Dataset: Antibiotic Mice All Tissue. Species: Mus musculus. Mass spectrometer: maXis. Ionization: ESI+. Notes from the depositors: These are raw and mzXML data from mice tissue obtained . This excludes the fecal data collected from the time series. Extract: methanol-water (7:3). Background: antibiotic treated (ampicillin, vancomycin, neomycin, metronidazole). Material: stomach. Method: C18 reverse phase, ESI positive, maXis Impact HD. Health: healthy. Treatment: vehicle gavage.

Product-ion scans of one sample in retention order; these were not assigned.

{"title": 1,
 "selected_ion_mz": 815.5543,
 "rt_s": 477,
 "ms2": [[463.280, 6], [462.274, 23], [461.271, 100], [434.279, 2], [339.295, 4], [313.277, 6], [184.077, 18], [183.044, 6]]}

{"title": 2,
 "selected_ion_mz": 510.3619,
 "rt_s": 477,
 "ms2": [[510.362, 4], [508.378, 11], [370.350, 24], [369.344, 100], [363.117, 4], [341.311, 29], [339.353, 7], [339.295, 9], [338.348, 18], [280.302, 4], [264.280, 4], [240.103, 5], [223.022, 4], [216.063, 4], [185.087, 5], [184.076, 26], [183.049, 5], [181.033, 5], [173.026, 4], [155.011, 26], [151.163, 4], [149.134, 4], [149.059, 4], [137.130, 4], [135.124, 7], [125.137, 4], [125.006, 5], [105.065, 6], [104.109, 9], [98.984, 13], [97.103, 5], [95.082, 10]]}

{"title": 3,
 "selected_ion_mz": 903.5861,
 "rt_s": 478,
 "ms2": [[526.329, 4], [524.229, 2], [523.229, 3], [521.222, 4], [508.310, 3], [465.306, 3], [463.273, 4], [462.273, 19], [461.272, 41], [448.296, 5], [447.295, 20], [438.309, 4], [422.285, 6], [421.278, 32], [369.343, 3], [341.312, 7], [340.298, 13], [339.294, 44], [315.282, 2], [314.280, 11], [313.277, 48], [201.055, 19], [184.044, 5], [183.044, 100], [155.015, 4]]}

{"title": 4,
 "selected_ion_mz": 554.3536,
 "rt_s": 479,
 "ms2": [[383.338, 2], [382.337, 12], [371.348, 3], [370.346, 21], [369.341, 100], [336.327, 4], [295.300, 3], [186.021, 2], [185.077, 2], [184.074, 5], [173.024, 15], [155.013, 19], [137.125, 2], [130.999, 2], [109.103, 4], [106.052, 6], [98.986, 9], [95.086, 3], [88.041, 5]]}

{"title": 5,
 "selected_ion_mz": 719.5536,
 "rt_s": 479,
 "ms2": [[379.279, 4], [378.275, 24], [377.272, 100], [366.274, 8], [365.272, 35], [184.075, 20]]}

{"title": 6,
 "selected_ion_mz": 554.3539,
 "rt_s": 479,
 "ms2": [[449.316, 3], [383.342, 4], [382.336, 17], [371.347, 5], [370.345, 29], [369.342, 100], [336.332, 2], [308.335, 2], [295.307, 3], [184.075, 2], [173.024, 15], [155.012, 22], [123.118, 2], [109.104, 3], [106.050, 5], [98.986, 16], [95.088, 2], [88.040, 6]]}

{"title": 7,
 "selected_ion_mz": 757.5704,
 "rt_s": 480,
 "ms2": [[427.286, 3], [405.299, 3], [404.293, 20], [403.289, 100], [403.199, 2], [402.276, 3], [401.302, 3], [401.267, 7], [379.283, 3], [378.277, 14], [377.273, 69], [375.261, 3], [337.276, 2], [184.076, 30], [183.048, 3]]}

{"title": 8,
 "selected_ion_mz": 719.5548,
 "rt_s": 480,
 "ms2": [[717.488, 2], [565.354, 2], [503.301, 2], [409.178, 2], [395.244, 2], [380.287, 3], [379.279, 6], [378.273, 21], [377.271, 100], [375.246, 4], [369.225, 2], [367.250, 4], [366.274, 14], [365.271, 38], [364.263, 4], [364.201, 2], [363.255, 3], [363.218, 2], [359.247, 2], [355.289, 2], [347.166, 2], [339.016, 2], [337.223, 3], [311.266, 2], [306.282, 2], [295.144, 2], [265.132, 2], [243.137, 3], [206.047, 3], [185.075, 4], [184.076, 90], [166.062, 3], [149.014, 2], [145.024, 3], [137.137, 3], [124.998, 2]]}

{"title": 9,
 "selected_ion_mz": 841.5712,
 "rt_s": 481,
 "ms2": [[489.304, 6], [488.293, 19], [487.361, 2], [487.287, 100], [463.322, 3], [462.283, 2], [461.268, 12], [405.293, 2], [339.297, 3], [313.271, 3], [184.076, 3], [183.048, 5]]}

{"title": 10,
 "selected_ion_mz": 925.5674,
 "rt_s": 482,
 "ms2": [[922.067, 3], [571.328, 4], [525.211, 3], [521.220, 4], [503.219, 3], [491.345, 3], [489.304, 8], [488.285, 21], [487.288, 100], [487.230, 5], [482.343, 3], [462.271, 16], [461.272, 71], [448.294, 8], [447.286, 10], [421.281, 3], [411.216, 4], [409.199, 4], [373.179, 3], [368.739, 3], [340.290, 5], [339.341, 4], [339.295, 25], [339.191, 4], [313.283, 3], [295.154, 3], [274.968, 3], [274.088, 4], [263.235, 4], [227.152, 3], [193.169, 6], [184.066, 3], [183.045, 31], [98.986, 4], [95.087, 3], [86.101, 3]]}

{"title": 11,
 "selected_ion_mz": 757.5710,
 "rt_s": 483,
 "ms2": [[431.259, 3], [427.286, 3], [405.291, 3], [404.292, 20], [403.288, 100], [402.303, 12], [378.275, 13], [377.271, 39], [313.278, 4], [184.077, 15]]}

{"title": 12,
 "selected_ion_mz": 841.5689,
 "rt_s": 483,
 "ms2": [[510.297, 20], [509.281, 21], [489.309, 7], [488.288, 21], [487.288, 100], [464.312, 15], [463.310, 28], [462.277, 19], [462.175, 4], [461.270, 98], [461.158, 3], [449.217, 3], [431.237, 3], [404.205, 5], [401.291, 8], [375.177, 4], [367.259, 4], [361.261, 5], [353.270, 4], [339.294, 25], [313.283, 9], [292.296, 3], [289.263, 4], [263.240, 6], [201.056, 4], [200.089, 3], [185.079, 3], [184.075, 36], [183.047, 29], [178.174, 3], [155.014, 6], [148.985, 5], [132.009, 3], [113.024, 4], [111.080, 4], [105.073, 4]]}
